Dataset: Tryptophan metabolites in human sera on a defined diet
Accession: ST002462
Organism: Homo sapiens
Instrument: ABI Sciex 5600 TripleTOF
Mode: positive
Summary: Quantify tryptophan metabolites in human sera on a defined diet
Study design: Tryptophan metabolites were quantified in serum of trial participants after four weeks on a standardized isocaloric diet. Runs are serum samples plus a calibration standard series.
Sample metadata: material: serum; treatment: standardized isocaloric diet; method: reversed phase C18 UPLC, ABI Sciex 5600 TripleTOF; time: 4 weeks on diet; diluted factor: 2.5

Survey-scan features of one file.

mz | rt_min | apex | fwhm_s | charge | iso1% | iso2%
145.116 | 2.49 | 5.6e1 | 25 | - | - | -
127.087 | 2.53 | 6.3e1 | 14 | - | - | -
163.128 | 2.53 | 5.6e1 | 21 | - | - | -
213.145 | 2.57 | 1.3e2 | 18 | - | - | -
229.976 | 2.57 | 8.5e1 | 25 | - | - | -
272.167 | 2.61 | 8.4e2 | 9 | - | - | -
70.070 | 2.61 | 2.5e2 | 11 | - | - | -
110.018 | 2.61 | 1.1e2 | 32 | - | - | -
191.956 | 2.61 | 9.5e1 | 25 | - | - | -
140.001 | 2.61 | 9.1e1 | 44 | - | - | -
129.983 | 2.61 | 8.7e1 | 46 | - | - | -
221.177 | 2.61 | 7.7e1 | 21 | - | - | -
218.952 | 2.61 | 7.2e1 | 16 | - | - | -
243.011 | 2.61 | 6.4e1 | 18 | - | - | -
144.079 | 2.65 | 6.4e2 | 9 | - | - | -
225.282 | 2.65 | 4.9e2 | 9 | - | - | -
99.977 | 2.65 | 4.5e2 | 37 | - | - | -
141.972 | 2.65 | 4.4e2 | 39 | - | - | -
236.966 | 2.65 | 4.1e2 | 9 | - | - | -
211.130 | 2.65 | 4.0e2 | 9 | - | - | -
98.068 | 2.65 | 4.0e2 | 11 | - | - | -
166.064 | 2.65 | 3.4e2 | 9 | - | - | -
130.062 | 2.65 | 3.2e2 | 23 | - | - | -
185.099 | 2.65 | 3.1e2 | 21 | - | - | -
126.980 | 2.65 | 3.0e2 | 21 | - | - | -
313.183 | 2.65 | 2.8e2 | 18 | - | - | -
341.134 | 2.65 | 2.7e2 | 25 | - | - | -
258.916 | 2.65 | 2.6e2 | 21 | - | - | -
126.066 | 2.65 | 2.5e2 | 11 | - | - | -
465.504 | 2.65 | 2.0e2 | 39 | - | - | -
145.968 | 2.65 | 2.0e2 | 60 | - | - | -
384.345 | 2.65 | 1.9e2 | 21 | - | - | -
167.934 | 2.65 | 1.8e2 | 191 | - | - | -
270.310 | 2.65 | 1.8e2 | 23 | - | - | -
129.066 | 2.65 | 1.7e2 | 9 | - | - | -
392.337 | 2.65 | 1.6e2 | 28 | - | - | -
223.088 | 2.65 | 1.6e2 | 25 | - | - | -
199.014 | 2.65 | 1.6e2 | 12 | - | - | -
232.141 | 2.65 | 1.6e2 | 9 | - | - | -
96.053 | 2.65 | 1.4e2 | 39 | - | - | -
